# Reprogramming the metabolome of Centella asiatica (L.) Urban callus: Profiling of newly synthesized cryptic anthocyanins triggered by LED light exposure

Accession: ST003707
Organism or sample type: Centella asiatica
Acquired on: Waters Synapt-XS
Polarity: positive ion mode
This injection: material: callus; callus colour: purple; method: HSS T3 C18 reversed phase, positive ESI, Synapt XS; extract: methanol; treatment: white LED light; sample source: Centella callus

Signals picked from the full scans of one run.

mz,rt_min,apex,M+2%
198.167,15.99,4.2e2,-
244.138,15.99,2.6e2,-
200.183,15.99,2.5e2,-
601.562,16.00,2.4e2,-
174.143,16.00,5.0e2,-
231.146,16.00,3.1e2,-
577.556,16.01,2.6e2,-
244.145,16.01,2.5e2,-
337.300,16.02,2.5e2,-
207.143,16.02,5.0e2,-
158.168,16.04,4.5e2,-
244.145,16.04,2.5e2,-
281.275,16.05,3.0e2,-
313.295,16.05,2.4e2,-
377.254,16.07,2.0e2,-
200.183,16.08,2.6e2,-
377.250,16.08,2.2e2,-
216.180,16.08,2.1e2,-
614.534,16.09,2.3e2,-
526.481,16.10,5.0e2,-
256.285,16.10,4.9e2,-
171.163,16.11,2.8e2,-
394.381,16.11,2.1e2,-
421.390,16.12,1.8e2,-
394.392,16.12,2.0e2,-
570.509,16.13,2.8e2,-
482.448,16.14,5.6e2,-
438.415,16.14,4.2e2,-
171.165,16.14,2.4e2,-
438.421,16.15,2.3e2,-
270.302,16.29,3.9e2,-
279.119,16.42,1.9e2,-
279.116,16.73,3.7e2,-
279.116,16.87,2.0e2,-
279.120,17.04,1.8e2,-
279.114,17.06,1.9e2,-
279.117,17.13,4.5e2,-
279.120,17.28,2.1e2,-
279.116,17.36,2.3e2,-
279.118,17.54,3.8e2,-
279.116,17.80,2.8e2,-
279.115,17.86,3.2e2,-
359.274,17.90,2.1e2,-
359.269,17.96,4.5e2,-
217.123,17.96,1.8e2,-
229.162,17.98,4.5e2,-
301.204,17.98,5.2e2,-
365.138,17.98,2.2e2,-
290.203,17.99,5.6e2,-
148.099,17.99,5.0e2,-
433.215,17.99,4.2e2,-
429.270,17.99,3.2e2,-
261.156,17.99,2.3e2,-
472.291,17.99,2.2e2,-
340.952,17.99,2.1e2,-
189.130,17.99,5.1e2,-
182.157,17.99,3.8e2,-
731.511,17.99,2.3e2,-
704.584,17.99,3.1e2,-
306.232,17.99,2.1e2,-
185.642,18.00,4.2e2,-
725.521,18.00,2.1e2,-
704.599,18.00,2.0e2,-
217.126,18.00,5.1e2,-
209.123,18.00,4.3e2,-
125.996,18.00,4.0e2,-
576.554,18.00,3.8e2,-
404.285,18.00,3.2e2,-
203.023,18.00,2.4e2,-
110.019,18.00,2.0e2,-
243.025,18.01,5.6e2,-
207.036,18.01,4.9e2,-
219.002,18.01,4.3e2,-
186.001,18.01,3.5e2,-
140.001,18.01,2.9e2,-
209.067,18.01,2.7e2,-
168.036,18.01,2.4e2,-
231.143,18.01,2.1e2,-
296.994,18.01,2.1e2,-
725.506,18.01,2.1e2,-
225.048,18.01,4.9e2,-
260.034,18.01,4.8e2,-
184.018,18.01,4.2e2,-
190.997,18.01,3.8e2,-
227.033,18.01,3.7e2,-
141.969,18.01,2.6e2,-
181.032,18.01,2.2e2,-
245.019,18.01,1.9e2,-
725.489,18.01,1.9e2,-
174.144,18.01,2.4e2,-
687.554,18.01,2.0e2,-
233.978,18.01,1.8e2,-
354.315,18.02,5.2e2,-
216.000,18.02,2.6e2,-
166.000,18.02,2.3e2,-
155.003,18.02,2.0e2,-
264.978,18.02,4.2e2,-
184.007,18.03,1.9e2,-
228.002,18.03,2.5e2,-
224.006,18.04,3.8e2,-
